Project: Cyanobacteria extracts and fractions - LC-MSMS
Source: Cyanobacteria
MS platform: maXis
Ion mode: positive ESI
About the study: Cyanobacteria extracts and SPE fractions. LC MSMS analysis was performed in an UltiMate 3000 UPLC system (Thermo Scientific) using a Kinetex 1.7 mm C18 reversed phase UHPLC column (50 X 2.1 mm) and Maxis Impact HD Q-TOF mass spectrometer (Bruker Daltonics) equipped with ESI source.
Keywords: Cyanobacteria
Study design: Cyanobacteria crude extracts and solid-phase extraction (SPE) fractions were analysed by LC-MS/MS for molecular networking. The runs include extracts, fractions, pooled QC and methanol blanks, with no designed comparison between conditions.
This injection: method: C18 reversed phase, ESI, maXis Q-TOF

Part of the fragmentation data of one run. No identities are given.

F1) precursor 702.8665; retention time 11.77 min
strong (>30%): 158.943 226.935
medium (5-30%): 90.948 227.939 362.921 430.904
weak (<5%): 156.964 211.004 294.930 365.013

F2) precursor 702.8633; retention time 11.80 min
strong (>30%): 226.935
medium (5-30%): 90.948 158.943 227.940 294.928 362.918
weak (<5%): 156.966 430.910

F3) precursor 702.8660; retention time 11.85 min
strong (>30%): 226.935
medium (5-30%): 90.947 158.941 294.929 362.920
weak (<5%): 295.075 497.001 551.326

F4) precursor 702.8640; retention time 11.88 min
strong (>30%): 158.943 226.935
medium (5-30%): 90.947 294.929 362.917
weak (<5%): 227.937

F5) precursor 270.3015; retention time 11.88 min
strong (>30%): 186.202 270.303
medium (5-30%): 132.965 134.977 226.235 227.241
weak (<5%): 69.038 97.076 162.078 184.187

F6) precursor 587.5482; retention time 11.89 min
strong (>30%): 587.548
weak (<5%): 64.944 146.982 158.944 245.096 247.113 319.104 383.010 386.975 519.250

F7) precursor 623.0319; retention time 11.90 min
strong (>30%): 477.984 540.004 623.028
medium (5-30%): 158.943 393.960 413.969 457.980 475.990 541.007 558.014

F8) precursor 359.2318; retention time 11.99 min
strong (>30%): 90.947 359.232
medium (5-30%): 158.942 226.937 357.188
weak (<5%): 313.186 357.253

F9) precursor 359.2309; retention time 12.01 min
strong (>30%): 90.947 359.230
medium (5-30%): 158.942 226.936 357.190
weak (<5%): 151.052 300.186 357.153

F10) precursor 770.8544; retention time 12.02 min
strong (>30%): 158.942 226.935
medium (5-30%): 90.949 227.941 294.928 362.922 430.911
weak (<5%): 298.957 434.954 633.152

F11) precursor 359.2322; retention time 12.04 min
strong (>30%): 158.943 359.230
medium (5-30%): 90.947 226.936 357.197
weak (<5%): 64.944 156.967 162.975

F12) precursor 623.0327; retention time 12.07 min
strong (>30%): 540.005 623.032
medium (5-30%): 158.942 226.936 289.932 415.967 455.981 475.986 477.984 558.015
